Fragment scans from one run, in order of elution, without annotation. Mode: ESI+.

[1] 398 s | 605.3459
119.086 (4), 121.101 (4), 125.057 (7), 161.133 (9), 259.168 (37), 260.171 (4), 269.211 (10), 361.236 (100), 362.240 (26), 363.242 (4), 507.314 (4), 567.326 (7)

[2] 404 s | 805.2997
251.069 (9), 265.084 (26), 266.089 (4), 354.134 (4), 493.163 (100), 494.166 (30), 495.167 (6)

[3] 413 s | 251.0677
77.041 (8), 93.073 (3), 107.089 (4), 123.117 (5), 133.063 (5), 159.031 (4), 161.097 (4), 165.036 (2), 168.076 (4), 170.108 (4), 189.052 (3), 189.172 (3), 190.111 (6), 195.058 (3), 196.072 (3), 197.114 (2), 198.914 (3), 201.062 (5), 206.176 (4), 207.056 (7), 209.159 (3), 217.157 (4), 220.111 (3), 224.991 (4), 230.086 (4), 233.156 (2), 237.076 (3), 251.067 (100)

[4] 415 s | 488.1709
131.048 (15), 175.038 (28), 189.054 (79), 190.060 (12), 200.106 (14), 201.048 (13), 201.111 (15), 203.070 (18), 213.055 (8), 217.049 (8), 227.067 (7), 229.042 (11), 229.086 (22), 230.089 (8), 241.085 (7), 243.100 (11), 244.061 (65), 245.068 (7), 245.116 (12), 251.070 (36), 255.102 (10), 259.097 (80), 260.098 (11), 265.083 (58), 269.117 (19), 272.056 (97), 273.061 (23), 274.069 (10), 283.135 (9), 363.085 (7), 470.165 (8), 471.181 (100), 472.182 (32), 473.185 (8), 485.391 (8), 488.171 (86)

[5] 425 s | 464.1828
222.090 (17), 265.082 (100), 266.087 (17), 464.183 (73)

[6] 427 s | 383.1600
134.059 (100), 135.062 (9), 145.065 (6), 152.071 (21), 161.096 (5), 161.133 (4), 187.073 (10), 188.079 (6), 218.117 (50), 219.121 (11), 229.086 (3), 232.096 (8), 257.070 (4), 266.068 (5), 313.146 (11), 371.105 (6), 381.188 (5), 383.158 (30)

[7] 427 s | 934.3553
222.089 (13), 251.066 (4), 265.083 (79), 266.087 (12), 464.184 (76), 465.186 (26), 466.192 (3), 493.162 (100), 494.165 (27), 495.168 (5)

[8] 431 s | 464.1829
200.110 (3), 222.090 (18), 265.084 (94), 266.086 (16), 464.184 (100)

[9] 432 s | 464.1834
141.022 (4), 200.105 (5), 222.088 (19), 265.083 (100), 266.086 (12), 273.060 (5), 288.090 (7), 401.126 (5), 448.212 (3), 457.188 (8), 464.183 (97)

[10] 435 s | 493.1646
86.098 (3), 104.107 (18), 105.033 (3), 125.000 (7), 184.073 (42), 185.082 (3), 203.069 (3), 208.112 (4), 213.053 (11), 222.125 (3), 224.144 (4), 236.148 (7), 239.071 (3), 245.119 (4), 250.085 (11), 251.070 (7), 252.070 (3), 254.116 (5), 265.085 (38), 266.088 (11), 266.155 (4), 267.063 (3), 267.107 (4), 283.094 (3), 294.151 (7), 354.117 (5), 422.174 (3), 434.101 (3), 444.128 (5), 449.089 (3), 460.192 (3), 462.157 (3), 476.225 (6), 490.375 (3), 491.201 (4), 493.164 (100)

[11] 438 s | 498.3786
85.029 (2), 86.097 (2), 97.028 (2), 104.108 (9), 161.131 (4), 166.064 (2), 184.075 (18), 189.054 (4), 189.165 (2), 201.081 (2), 213.054 (4), 214.057 (3), 215.059 (2), 236.149 (53), 237.155 (6), 242.120 (4), 243.101 (14), 251.069 (3), 258.076 (15), 259.095 (6), 263.239 (3), 265.085 (2), 267.093 (5), 270.074 (2), 286.072 (16), 337.277 (10), 338.279 (3), 381.273 (7), 480.372 (9), 481.365 (3), 495.168 (12), 495.238 (6), 496.171 (4), 496.239 (2), 496.342 (31), 498.379 (100)

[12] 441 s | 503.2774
119.086 (3), 133.102 (3), 161.131 (3), 171.116 (3), 175.038 (6), 187.034 (3), 189.053 (19), 189.091 (6), 190.056 (4), 203.071 (9), 205.051 (12), 215.063 (5), 229.088 (6), 233.081 (7), 243.107 (3), 253.088 (3), 258.077 (35), 259.092 (12), 265.085 (16), 267.103 (3), 275.092 (7), 281.080 (5), 286.072 (39), 287.074 (10), 288.084 (4), 299.132 (3), 349.162 (3), 379.081 (3), 381.281 (9), 445.233 (6), 457.165 (19), 458.165 (10), 485.199 (6), 485.277 (5), 501.197 (8), 503.277 (100)

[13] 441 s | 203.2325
81.091 (11), 83.107 (1), 91.078 (2), 93.093 (4), 95.110 (21), 97.125 (1), 105.097 (13), 107.113 (4), 108.118 (1), 109.130 (15), 110.133 (1), 119.116 (22), 121.132 (10), 123.149 (5), 131.120 (1), 133.136 (21), 134.140 (2), 135.152 (5), 145.139 (3), 147.156 (32), 148.159 (4), 149.172 (4), 159.159 (1), 160.168 (1), 161.174 (15), 162.178 (2), 175.194 (6), 203.233 (100)

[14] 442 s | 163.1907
79.075 (6), 81.091 (36), 93.094 (7), 95.110 (8), 107.113 (79), 108.116 (4), 121.133 (5), 135.152 (3), 163.191 (100)

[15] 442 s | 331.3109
81.052 (82), 81.090 (4), 95.111 (5), 107.113 (7), 111.071 (60), 133.137 (4), 147.156 (4), 163.192 (11), 169.128 (8), 203.232 (6), 243.236 (100), 244.238 (14), 261.251 (6), 331.311 (33)

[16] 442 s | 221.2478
81.091 (13), 93.094 (7), 95.110 (21), 105.097 (7), 107.113 (16), 109.129 (19), 110.133 (4), 119.117 (24), 121.132 (15), 123.148 (14), 133.136 (22), 135.152 (21), 137.168 (6), 147.155 (33), 148.159 (5), 149.172 (18), 161.175 (16), 163.191 (16), 175.194 (6), 203.233 (100), 204.236 (16), 221.248 (85)

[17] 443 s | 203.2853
77.079 (4), 79.095 (7), 81.112 (33), 82.118 (5), 91.101 (8), 93.117 (20), 105.124 (17), 106.124 (5), 107.142 (29), 115.113 (3), 117.130 (4), 119.147 (73), 120.150 (6), 121.165 (33), 129.021 (3), 131.154 (9), 133.171 (50), 134.176 (6), 144.174 (3), 145.176 (10), 146.149 (5), 147.194 (100), 159.201 (4), 160.204 (5), 191.156 (5)

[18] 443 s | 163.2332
79.095 (10), 81.112 (51), 91.100 (4), 93.118 (7), 95.134 (9), 105.124 (3), 107.141 (100), 108.146 (4), 121.164 (6)

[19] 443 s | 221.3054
79.094 (14), 81.112 (63), 85.083 (5), 91.102 (13), 93.118 (26), 95.134 (78), 105.125 (17), 107.141 (35), 119.147 (61), 121.163 (31), 128.132 (6), 133.171 (46), 134.180 (7), 137.161 (6), 146.179 (7), 147.192 (100), 148.197 (26), 149.089 (7), 150.141 (9), 156.811 (6), 159.114 (10), 161.179 (25), 197.193 (6), 203.248 (7), 206.999 (8)

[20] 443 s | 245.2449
117.131 (1), 121.128 (1), 131.117 (5), 132.119 (1), 133.137 (1), 142.152 (1), 147.119 (1), 155.163 (1), 156.167 (1), 160.132 (1), 174.159 (1), 175.130 (2), 177.148 (3), 185.157 (1), 187.137 (5), 188.140 (1), 189.153 (15), 190.159 (5), 199.176 (1), 200.185 (1), 201.160 (1), 201.193 (1), 202.161 (1), 204.177 (1), 211.184 (1), 213.162 (1), 213.199 (1), 214.168 (1), 215.184 (2), 229.207 (2), 230.214 (1), 243.229 (2), 245.245 (100)

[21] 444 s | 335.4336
79.082 (14), 79.096 (63), 81.111 (100), 82.116 (17), 91.101 (34), 93.120 (69), 105.123 (37), 107.141 (29), 119.149 (33), 121.132 (13), 121.164 (67), 133.169 (11), 146.179 (14), 147.195 (36), 159.118 (17), 159.204 (13), 169.209 (18), 171.210 (11), 173.186 (15), 211.258 (16), 221.226 (11), 259.781 (13), 272.210 (12), 280.747 (11), 286.297 (13), 290.330 (11), 299.323 (12), 306.281 (11), 306.337 (17), 311.791 (25), 319.290 (11), 333.325 (13), 333.390 (12)

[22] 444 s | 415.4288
215.148 (3), 243.191 (4), 243.228 (4), 257.214 (9), 271.239 (6), 297.269 (3), 299.284 (9), 299.320 (6), 313.307 (14), 314.312 (4), 327.328 (14), 341.318 (7), 355.376 (26), 356.380 (8), 369.401 (5), 379.389 (7), 397.409 (100), 398.412 (19), 399.412 (3), 415.429 (66)

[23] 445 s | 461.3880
81.091 (4), 95.110 (5), 127.049 (4), 183.091 (7), 201.106 (6), 261.290 (3), 335.347 (100), 336.351 (24), 459.334 (13), 459.448 (7)

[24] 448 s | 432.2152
115.052 (3), 147.110 (5), 158.077 (3), 161.060 (3), 166.050 (5), 189.058 (7), 203.072 (4), 204.180 (6), 207.120 (3), 226.121 (100), 227.124 (11), 229.085 (7), 241.089 (3), 244.130 (7), 315.102 (3), 395.231 (4), 412.142 (4), 430.213 (4), 432.214 (100)

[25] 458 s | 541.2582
129.069 (6), 131.048 (22), 145.064 (28), 159.043 (13), 169.064 (7), 175.039 (8), 183.080 (16), 187.040 (6), 189.055 (100), 190.058 (9), 195.085 (6), 197.095 (5), 199.040 (6), 203.071 (20), 215.069 (5), 229.087 (18), 237.126 (31), 238.130 (6), 243.105 (9), 255.102 (48), 256.107 (6), 267.104 (5), 281.116 (5), 283.133 (15), 295.133 (12), 307.132 (43), 308.136 (15), 319.097 (14), 343.097 (10), 345.111 (13), 359.128 (13), 368.150 (7), 383.129 (8), 439.191 (69), 440.194 (24), 488.135 (9)

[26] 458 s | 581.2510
145.063 (2), 189.054 (4), 265.083 (12), 266.087 (2), 284.054 (11), 298.070 (3), 310.070 (10), 311.075 (2), 322.108 (3), 324.086 (5), 325.095 (4), 339.111 (12), 340.118 (58), 341.122 (10), 479.182 (34), 480.186 (10), 581.251 (100)

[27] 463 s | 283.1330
131.048 (24), 150.033 (3), 155.085 (4), 159.042 (4), 161.059 (3), 168.045 (3), 177.053 (3), 181.064 (4), 189.055 (100), 190.058 (16), 203.070 (4), 210.068 (4), 211.073 (4), 225.094 (5), 262.075 (27), 271.080 (58), 272.093 (3), 280.086 (22), 283.134 (41)

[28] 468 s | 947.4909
265.083 (17), 507.178 (100), 508.181 (34), 509.187 (5)

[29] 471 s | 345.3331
81.053 (68), 81.091 (6), 95.111 (5), 107.114 (9), 119.117 (3), 121.133 (3), 125.091 (90), 126.094 (4), 133.138 (4), 143.107 (9), 147.157 (6), 163.192 (12), 183.148 (6), 203.235 (8), 243.238 (100), 244.242 (13), 261.253 (6), 345.333 (41)

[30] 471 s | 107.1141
77.060 (1), 79.075 (29), 91.079 (17), 92.084 (2), 95.078 (2), 105.098 (9), 107.114 (100)

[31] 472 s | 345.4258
81.074 (71), 81.113 (9), 107.143 (10), 119.149 (4), 125.125 (74), 126.128 (4), 133.172 (5), 143.143 (5), 183.197 (7), 243.303 (100), 244.308 (13), 261.324 (8), 345.428 (39)

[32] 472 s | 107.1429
79.096 (28), 80.100 (1), 91.102 (12), 92.108 (2), 105.126 (6), 107.143 (100)

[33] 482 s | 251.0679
79.055 (5), 107.085 (3), 117.068 (3), 118.066 (4), 118.923 (4), 131.051 (4), 135.118 (4), 136.932 (11), 137.091 (4), 164.959 (4), 177.045 (4), 177.135 (4), 181.089 (4), 182.978 (5), 183.034 (4), 192.962 (3), 193.169 (6), 195.064 (6), 197.055 (4), 200.982 (7), 207.169 (3), 211.071 (3), 217.755 (7), 218.091 (4), 218.955 (4), 218.998 (8), 223.074 (4), 225.089 (4), 228.978 (5), 233.028 (3), 238.106 (4), 248.065 (4), 251.069 (100)

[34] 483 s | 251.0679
85.064 (30), 95.087 (30), 98.060 (29), 115.033 (24), 118.917 (28), 136.928 (100), 190.979 (32), 193.087 (22), 195.069 (55), 200.987 (30), 203.129 (35), 213.969 (29), 218.986 (24), 228.037 (22), 231.094 (32)

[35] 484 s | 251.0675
83.085 (14), 84.087 (9), 96.088 (12), 105.034 (9), 116.106 (7), 118.923 (14), 121.061 (8), 127.004 (8), 136.047 (7), 136.929 (25), 137.131 (11), 137.938 (8), 148.120 (10), 151.042 (10), 154.942 (8), 158.034 (6), 163.025 (7), 168.028 (6), 182.971 (29), 186.044 (5), 191.164 (9), 195.067 (17), 199.038 (7), 209.079 (9), 210.967 (7), 213.005 (6), 216.076 (7), 218.991 (12), 219.102 (6), 220.066 (8), 223.135 (5), 227.068 (9), 227.091 (25), 235.133 (13), 242.066 (14), 251.069 (100)

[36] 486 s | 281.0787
79.053 (34), 81.070 (91), 83.085 (45), 93.068 (50), 97.100 (38), 115.081 (65), 120.087 (100), 137.025 (45), 145.103 (49), 149.135 (34), 152.068 (35), 169.085 (38), 173.057 (36), 174.011 (34), 176.002 (54), 177.046 (47), 177.121 (36), 181.077 (38), 183.066 (43), 196.108 (35), 200.979 (42), 204.069 (62), 205.125 (58), 211.149 (35), 223.076 (46), 226.107 (59), 229.066 (43), 237.129 (43), 240.149 (46), 243.098 (50), 245.224 (45), 249.035 (54), 252.096 (39), 258.081 (61), 261.105 (36), 267.116 (53)

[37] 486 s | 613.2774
93.069 (9), 133.101 (11), 159.113 (12), 165.072 (8), 187.018 (8), 189.057 (12), 204.071 (11), 216.115 (12), 229.080 (11), 233.081 (8), 243.100 (15), 257.013 (8), 257.122 (11), 259.095 (12), 265.083 (11), 283.093 (9), 305.102 (11), 321.161 (12), 353.129 (10), 354.130 (9), 354.150 (11), 356.123 (9), 361.208 (12), 362.209 (8), 368.146 (12), 371.184 (17), 373.156 (8), 381.206 (8), 405.124 (10), 511.198 (13), 512.211 (19), 610.237 (18), 611.246 (24), 611.314 (8), 611.387 (11), 613.274 (100)

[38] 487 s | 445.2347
109.100 (5), 121.026 (2), 155.012 (5), 155.082 (2), 159.122 (2), 163.147 (5), 169.064 (2), 173.136 (3), 183.040 (6), 193.119 (2), 200.008 (2), 203.069 (3), 213.020 (2), 214.024 (12), 215.031 (21), 215.115 (2), 216.035 (6), 229.081 (3), 246.148 (2), 247.078 (2), 263.132 (3), 263.179 (3), 266.088 (3), 274.061 (2), 283.095 (35), 284.095 (5), 285.098 (2), 307.230 (2), 379.223 (4), 380.226 (2), 409.346 (2), 425.352 (2), 427.359 (4), 442.215 (2), 443.217 (11), 445.236 (100)

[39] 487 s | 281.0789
97.098 (5), 125.135 (8), 142.026 (10), 146.975 (12), 160.058 (12), 163.147 (8), 172.913 (9), 179.092 (9), 180.075 (4), 182.083 (15), 195.064 (9), 195.099 (8), 197.094 (15), 201.165 (11), 201.956 (7), 215.063 (3), 216.101 (12), 220.934 (9), 229.076 (23), 229.188 (7), 233.050 (12), 235.130 (4), 236.156 (12), 237.057 (15), 238.024 (7), 238.052 (7), 253.116 (12), 255.057 (10), 260.024 (6), 263.927 (11), 265.068 (14), 265.111 (8), 266.052 (6), 267.992 (6), 272.074 (14), 281.080 (100)

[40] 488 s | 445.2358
81.069 (6), 95.085 (6), 107.090 (5), 121.030 (5), 121.102 (5), 134.059 (12), 137.126 (4), 141.024 (6), 155.011 (5), 159.036 (12), 159.117 (5), 161.134 (6), 163.147 (12), 183.041 (15), 188.043 (5), 199.071 (5), 203.070 (10), 203.179 (7), 214.025 (10), 215.032 (37), 229.087 (17), 235.087 (5), 256.038 (4), 263.186 (6), 267.062 (6), 283.095 (30), 284.100 (15), 290.098 (5), 335.187 (5), 343.200 (5), 411.320 (5), 430.698 (5), 431.294 (19), 437.163 (6), 443.217 (38), 445.238 (100)

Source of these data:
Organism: Citrus sinensis
Acquired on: maXis 4G
Preparation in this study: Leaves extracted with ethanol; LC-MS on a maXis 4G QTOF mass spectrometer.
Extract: ethanol
Material: leaf
Method: maXis 4G LC-MS
Dataset: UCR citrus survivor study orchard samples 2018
